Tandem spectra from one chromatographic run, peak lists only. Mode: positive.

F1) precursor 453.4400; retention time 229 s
59.063[25];
88.112[2];
173.136[2];
301.151[8];
323.116[3];
338.267[4];
352.202[2];
413.269[100];
418.379[39];
435.399[6];
436.386[9];
436.401[8];
453.446[89]

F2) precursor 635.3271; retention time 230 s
59.063[5];
133.082[1];
163.112[4];
219.175[5];
245.100[1];
271.207[1];
305.029[1];
319.191[2];
335.167[1];
361.096[4];
411.076[2];
467.142[7];
513.208[1];
523.205[20];
573.181[3];
575.302[1];
575.342[1];
579.242[2];
579.270[20];
579.318[1];
599.453[1];
599.484[1];
617.533[1];
618.135[1];
618.176[1];
618.436[4];
618.517[2];
635.327[100]

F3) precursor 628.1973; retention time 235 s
207.031[5];
223.063[25];
241.074[4];
267.000[16];
281.051[17];
297.083[8];
341.018[16];
355.071[85];
371.102[100];
389.112[3];
429.090[16];
445.120[30];
593.160[9];
611.172[7];
628.197[75]

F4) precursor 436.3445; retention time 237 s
71.088[1];
113.132[2];
127.152[1];
149.024[26];
157.080[1];
167.033[6];
183.047[1];
228.997[1];
235.056[1];
261.037[2];
261.137[1];
261.158[1];
279.157[5];
377.126[9];
378.130[1];
391.288[31];
391.325[1];
395.102[2];
401.210[1];
401.307[1];
401.342[1];
418.375[4];
418.392[2];
419.244[1];
419.320[2];
419.343[1];
419.375[4];
436.344[100]

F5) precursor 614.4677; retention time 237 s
133.065[2];
177.090[23];
223.104[1];
245.226[1];
263.232[4];
279.229[3];
281.247[13];
297.238[2];
298.243[1];
299.257[4];
317.269[9];
335.121[3];
336.129[1];
357.074[2];
415.233[7];
459.014[1];
489.061[3];
515.476[1];
533.489[2];
555.180[5];
561.485[2];
579.110[1];
579.385[1];
579.485[4];
579.515[3];
597.382[2];
597.511[15];
614.470[100]

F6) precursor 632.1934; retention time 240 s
223.064[6];
224.061[5];
225.061[10];
269.003[3];
269.993[3];
283.051[6];
285.044[3];
299.077[3];
343.014[6];
355.080[5];
356.071[7];
357.067[31];
358.070[16];
359.071[22];
371.096[9];
372.105[10];
373.100[42];
374.103[20];
375.101[30];
433.089[6];
447.124[9];
448.115[4];
449.120[15];
597.174[5];
600.473[3];
615.162[4];
615.373[3];
632.194[100]

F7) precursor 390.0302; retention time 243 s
71.090[4];
88.111[13];
111.084[6];
112.044[8];
129.055[15];
129.088[3];
130.060[5];
131.061[13];
133.089[18];
148.068[3];
148.080[7];
149.020[5];
150.023[5];
167.035[4];
197.232[4];
241.186[7];
243.178[2];
243.197[4];
260.202[7];
261.199[5];
329.298[8];
348.991[11];
349.063[8];
355.063[8];
355.243[27];
355.285[37];
355.328[11];
373.323[100]

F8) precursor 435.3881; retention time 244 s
59.063[27];
88.110[30];
88.118[6];
88.125[9];
121.099[3];
165.031[8];
183.039[13];
301.158[16];
303.051[16];
312.298[8];
393.291[25];
394.285[47];
394.316[56];
399.342[19];
417.361[100];
417.421[19];
418.327[19]

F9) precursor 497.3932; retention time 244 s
59.062[19];
104.109[2];
125.000[2];
165.094[2];
184.073[7];
261.042[3];
377.128[9];
393.218[2];
413.270[7];
415.260[11];
415.286[12];
420.332[3];
420.374[4];
429.242[3];
437.113[2];
453.274[9];
462.386[4];
462.397[5];
479.312[2];
479.335[3];
497.398[100]

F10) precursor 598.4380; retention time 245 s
220.179[2];
405.372[74];
409.407[2];
413.260[4];
419.390[6];
429.353[3];
429.383[6];
433.374[2];
447.390[3];
470.369[5];
471.399[2];
509.470[3];
527.362[4];
527.470[3];
527.493[14];
536.816[2];
545.378[16];
545.400[4];
545.497[31];
563.440[7];
563.504[37];
580.543[2];
581.382[4];
581.410[11];
581.453[2];
581.508[37];
581.532[19];
598.434[100]

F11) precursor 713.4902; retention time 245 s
135.063[1];
163.113[11];
213.097[1];
219.176[17];
301.137[1];
323.172[1];
323.204[1];
371.313[2];
416.130[1];
416.144[5];
435.353[4];
460.284[2];
472.206[9];
472.223[4];
528.274[32];
528.301[2];
539.046[2];
584.337[10];
618.069[1];
653.396[3];
654.448[1];
696.324[2];
696.445[1];
713.491[100]

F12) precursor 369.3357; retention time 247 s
59.062[5];
59.066[3];
85.066[13];
88.113[12];
89.117[7];
90.089[3];
119.084[5];
128.955[3];
135.115[3];
164.954[35];
184.169[6];
192.964[3];
202.951[6];
239.160[3];
266.981[100];
267.271[3];
267.978[9];
295.152[3];
301.149[25];
306.944[3];
309.209[3];
324.328[6];
324.346[5];
324.959[4];
324.992[4];
327.286[4];
352.216[5];
352.249[4]

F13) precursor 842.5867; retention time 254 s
184.073[8];
452.373[5];
659.506[1];
674.442[3];
782.389[1];
783.516[1];
806.573[12];
824.582[23];
842.586[100]

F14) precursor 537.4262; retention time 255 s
59.063[21];
221.083[1];
282.063[8];
326.964[1];
337.206[3];
416.028[3];
433.301[4];
477.302[2];
477.343[11];
537.425[100]

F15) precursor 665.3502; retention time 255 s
88.111[1];
119.085[11];
131.083[1];
133.062[9];
184.069[1];
195.114[3];
235.145[4];
237.165[14];
279.121[8];
307.116[3];
411.184[11];
413.192[4];
413.270[1];
429.167[1];
429.200[5];
441.193[7];
513.264[1];
531.275[4];
545.239[3];
545.267[2];
603.446[6];
605.257[3];
605.413[3];
605.442[1];
607.478[1];
647.534[3];
648.513[3];
665.342[100]

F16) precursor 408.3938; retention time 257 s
71.086[4];
113.133[3];
149.023[100];
167.034[16];
261.150[4];
279.160[10];
391.286[53]

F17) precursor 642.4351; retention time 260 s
119.084[12];
129.058[2];
211.207[12];
339.263[2];
357.262[36];
369.234[2];
467.375[3];
473.326[24];
491.337[62];
582.466[2];
604.451[2];
606.469[3];
607.396[3];
607.473[2];
607.497[3];
625.414[90];
642.441[100]

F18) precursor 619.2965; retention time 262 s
117.009[2];
249.038[1];
339.252[2];
361.145[1];
407.125[1];
417.213[1];
417.234[1];
533.228[4];
563.222[3];
563.244[1];
563.269[1];
589.277[13];
602.377[1];
602.417[1];
617.437[1];
619.295[100]

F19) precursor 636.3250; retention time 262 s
563.234[3];
589.286[8];
619.296[100];
636.325[13]

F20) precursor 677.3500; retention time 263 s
59.062[8];
184.074[4];
579.511[4];
579.540[8];
616.199[6];
617.181[100];
617.418[11];
617.455[3];
677.351[90]

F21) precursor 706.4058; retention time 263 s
88.112[12];
184.075[21];
219.183[2];
301.131[3];
301.148[6];
302.148[2];
316.185[3];
413.269[10];
427.276[7];
428.285[9];
591.513[3];
602.228[2];
616.457[2];
621.428[3];
646.165[4];
648.090[2];
648.498[3];
648.530[4];
662.418[2];
671.509[2];
675.720[2];
688.468[2];
689.400[4];
689.450[2];
689.495[9];
689.544[2];
689.709[2];
706.401[100]

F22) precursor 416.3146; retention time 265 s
57.074[3];
88.109[6];
107.046[3];
119.085[3];
120.090[4];
135.079[43];
175.116[7];
184.078[2];
191.142[27];
193.123[21];
247.198[10];
247.214[2];
249.192[11];
255.193[2];
273.157[3];
281.243[3];
287.167[27];
334.323[3];
339.233[2];
343.228[51];
381.310[3];
381.328[3];
381.349[3];
399.205[4];
399.273[2];
399.326[14];
399.347[7];
416.316[100]

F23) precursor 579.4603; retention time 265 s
301.141[100];
543.476[4];
544.475[4];
561.486[7];
562.491[13];
579.463[48]

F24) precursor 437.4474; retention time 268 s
88.112[60];
100.114[3];
149.024[21];
150.026[10];
167.036[9];
217.053[18];
225.146[7];
235.065[7];
256.963[4];
261.040[37];
261.151[3];
279.054[5];
280.160[5];
324.325[9];
350.340[14];
357.806[5];
377.066[4];
377.126[100];
377.186[9];
377.281[6];
378.126[17];
392.287[38];
396.092[3];
396.296[5];
419.387[24];
420.319[19];
420.374[3];
437.446[70]

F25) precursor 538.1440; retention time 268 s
207.031[33];
209.013[3];
223.063[100];
225.042[3];
281.052[97];
297.082[18];
299.061[22];
341.021[2];
397.378[2];
415.028[2];
415.044[2];
417.026[3];
431.070[2];
480.259[5];
503.107[8];
503.133[3];
505.100[3];
521.121[51];
538.145[61]

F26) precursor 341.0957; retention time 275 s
62.983[2];
69.071[2];
83.090[2];
88.108[2];
91.060[3];
99.006[2];
100.074[2];
102.096[5];
109.107[3];
128.954[2];
136.119[1];
152.063[3];
165.068[2];
166.075[2];
215.016[3];
229.033[3];
229.050[3];
247.053[4];
251.056[1];
281.113[4];
296.955[1];
304.303[1];
324.333[4];
341.097[100]

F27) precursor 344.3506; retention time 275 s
88.112[4];
98.984[9];
152.061[5];
153.071[3];
168.059[2];
174.994[8];
215.025[5];
228.095[2];
229.096[3];
233.034[3];
250.996[10];
251.049[9];
262.979[5];
302.138[3];
303.147[15];
327.011[16];
327.080[89];
327.186[4];
327.211[4];
328.011[6];
328.066[2];
328.084[3];
328.099[2];
344.350[100]

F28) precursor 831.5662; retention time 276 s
184.071[3];
219.174[8];
231.174[16];
413.267[10];
441.300[11];
443.277[1];
460.148[4];
516.209[3];
572.263[1];
572.293[1];
628.351[2];
702.383[1];
771.457[1];
771.494[1];
772.469[1];
773.571[1];
778.562[1];
796.502[1];
796.563[1];
814.484[1];
814.545[1];
831.564[100]

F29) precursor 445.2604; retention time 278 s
59.063[3];
164.986[9];
167.072[7];
174.147[4];
179.002[11];
210.991[3];
217.125[5];
247.063[11];
261.072[2];
267.259[2];
268.278[2];
312.301[10];
399.366[4];
410.371[2];
427.251[100];
427.354[10];
427.371[3];
428.259[4];
428.337[3];
428.391[13]

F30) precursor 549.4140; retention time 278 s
133.097[4];
159.114[2];
197.131[3];
199.153[2];
204.978[4];
213.164[2];
263.177[5];
265.107[3];
266.115[2];
267.202[4];
283.208[6];
291.210[3];
317.107[5];
319.254[3];
332.252[4];
377.121[3];
411.304[2];
427.300[3];
429.313[4];
432.392[6];
457.334[5];
467.250[8];
469.360[7];
489.239[5];
489.260[12];
532.275[7];
532.412[27];
549.416[100]

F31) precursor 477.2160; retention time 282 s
57.072[2];
147.117[2];
159.080[3];
193.041[3];
205.041[2];
213.163[5];
215.142[13];
223.052[18];
241.062[2];
243.174[5];
271.206[23];
279.115[35];
297.125[2];
305.034[19];
335.178[66];
361.098[49];
417.160[100];
477.215[11]

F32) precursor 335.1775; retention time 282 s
57.070[5];
128.958[1];
149.014[1];
149.027[5];
159.081[2];
193.035[1];
197.128[3];
199.112[2];
213.150[2];
213.167[3];
215.143[9];
223.051[6];
231.173[1];
243.166[6];
243.178[2];
256.189[1];
256.979[5];
266.101[2];
271.206[30];
277.123[1];
277.138[5];
279.118[18];
281.130[4];
283.139[4];
335.178[100]

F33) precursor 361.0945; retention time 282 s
57.071[3];
88.116[1];
91.054[2];
117.012[1];
131.046[2];
159.082[6];
163.079[4];
164.074[2];
165.027[2];
198.965[1];
205.046[4];
215.136[1];
215.147[6];
223.049[20];
225.072[2];
229.007[2];
240.987[5];
241.064[2];
279.114[6];
287.033[2];
297.130[2];
305.022[4];
305.039[14];
305.057[4];
325.224[4];
331.098[1];
343.102[9];
361.094[100]

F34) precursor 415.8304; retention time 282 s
88.109[5];
88.114[27];
119.084[29];
135.081[18];
184.077[7];
193.128[7];
203.184[23];
247.202[33];
339.230[10];
371.895[30];
381.262[10];
399.345[100];
399.366[16]

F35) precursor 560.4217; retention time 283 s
88.113[23];
525.402[3];
560.429[100]

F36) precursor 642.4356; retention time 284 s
385.296[2];
512.197[8];
513.198[10];
568.261[6];
569.260[11];
624.323[4];
625.324[100];
625.416[6];
642.442[5]

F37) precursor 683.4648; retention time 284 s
279.115[2];
280.119[2];
335.182[3];
336.181[4];
337.190[3];
453.122[2];
454.132[4];
455.131[5];
500.448[4];
509.187[4];
510.191[16];
511.193[26];
566.253[9];
567.256[23];
621.314[4];
622.313[19];
623.320[100];
624.438[7];
643.295[6]

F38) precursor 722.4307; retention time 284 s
102.128[23];
509.186[7];
565.251[6];
621.313[100];
722.426[72]

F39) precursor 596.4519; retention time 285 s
151.075[29];
263.229[2];
281.249[4];
399.387[2];
417.376[93];
441.364[4];
483.393[3];
489.059[2];
515.456[2];
515.491[2];
543.410[18];
543.473[3];
543.499[3];
561.400[3];
561.498[20];
579.500[8];
596.454[100]

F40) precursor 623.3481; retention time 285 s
215.143[4];
216.147[4];
223.052[13];
224.055[11];
225.058[5];
271.205[6];
272.211[8];
273.212[7];
279.115[11];
280.120[14];
281.121[8];
335.176[9];
336.181[13];
337.185[12];
398.064[3];
399.067[4];
434.157[5];
435.162[5];
453.124[6];
454.128[16];
455.131[27];
509.185[10];
510.192[49];
511.194[100];
566.251[21];
567.257[77];
621.335[2]

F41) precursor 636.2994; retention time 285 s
184.066[5];
219.172[67];
509.170[4];
565.247[37];
619.256[14];
619.316[5];
621.326[100];
623.300[19]

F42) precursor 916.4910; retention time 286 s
509.185[6];
565.250[7];
621.312[100];
638.339[49];
916.489[10]

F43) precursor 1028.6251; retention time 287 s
391.285[3];
509.190[4];
565.247[8];
621.314[100];
638.342[50];
1028.621[18]

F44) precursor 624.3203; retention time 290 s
223.051[1];
224.055[2];
225.057[1];
271.207[1];
272.210[1];
273.212[1];
274.214[1];
279.113[1];
280.118[1];
281.121[1];
282.121[1];
335.180[1];
336.178[1];
337.183[2];
338.186[1];
399.070[1];
435.156[1];
454.121[1];
455.129[3];
456.130[3];
510.193[2];
511.191[9];
512.195[13];
567.256[4];
568.257[12];
622.336[1];
624.320[100]

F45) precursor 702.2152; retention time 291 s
147.065[1];
149.044[1];
184.073[11];
207.033[3];
223.064[14];
266.999[8];
281.052[14];
297.082[11];
315.094[3];
341.019[22];
355.071[53];
371.103[58];
429.090[42];
445.121[44];
463.132[2];
503.109[2];
519.141[4];
643.295[5];
651.148[2];
667.177[16];
685.190[3];
702.216[100]

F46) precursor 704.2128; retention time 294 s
184.073[6];
185.077[2];
223.062[7];
225.064[2];
266.998[3];
281.051[5];
282.050[2];
283.051[4];
297.084[3];
299.078[2];
341.018[5];
342.020[4];
343.016[8];
355.071[15];
356.072[9];
357.068[16];
371.100[16];
372.104[10];
373.100[19];
429.092[8];
430.090[4];
431.087[17];
445.119[7];
446.124[6];
447.121[18];
644.297[6];
669.175[11];
704.214[100]

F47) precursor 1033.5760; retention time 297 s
413.268[51];
643.295[51];
1033.578[100]

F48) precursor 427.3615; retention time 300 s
95.079[2];
105.027[4];
149.025[8];
149.102[3];
163.069[2];
165.090[38];
166.089[2];
177.090[5];
185.113[5];
191.104[6];
205.120[5];
209.116[3];
227.186[3];
247.170[2];
262.188[2];
262.981[4];
289.216[4];
322.257[3];
341.129[7];
344.982[3];
374.316[3];
383.175[10];
392.318[3];
409.339[3];
409.362[2];
410.335[48];
410.402[5];
427.356[100]

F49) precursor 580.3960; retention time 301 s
119.087[2];
177.090[5];
295.231[2];
301.141[100];
302.144[92];
413.303[4];
429.301[14];
527.481[12];
545.492[39];
563.378[9];
563.495[13];
580.402[28]

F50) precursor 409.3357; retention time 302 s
57.072[4];
71.087[4];
113.132[4];
149.022[83];
150.026[43];
167.034[13];
168.037[7];
279.158[5];
280.159[9];
392.288[100];
409.333[15]

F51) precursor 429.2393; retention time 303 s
59.062[1];
88.112[1];
149.093[1];
165.091[16];
268.262[1];
369.086[2];
383.327[2];
412.379[1];
429.239[100]

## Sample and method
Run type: pooled QC
Data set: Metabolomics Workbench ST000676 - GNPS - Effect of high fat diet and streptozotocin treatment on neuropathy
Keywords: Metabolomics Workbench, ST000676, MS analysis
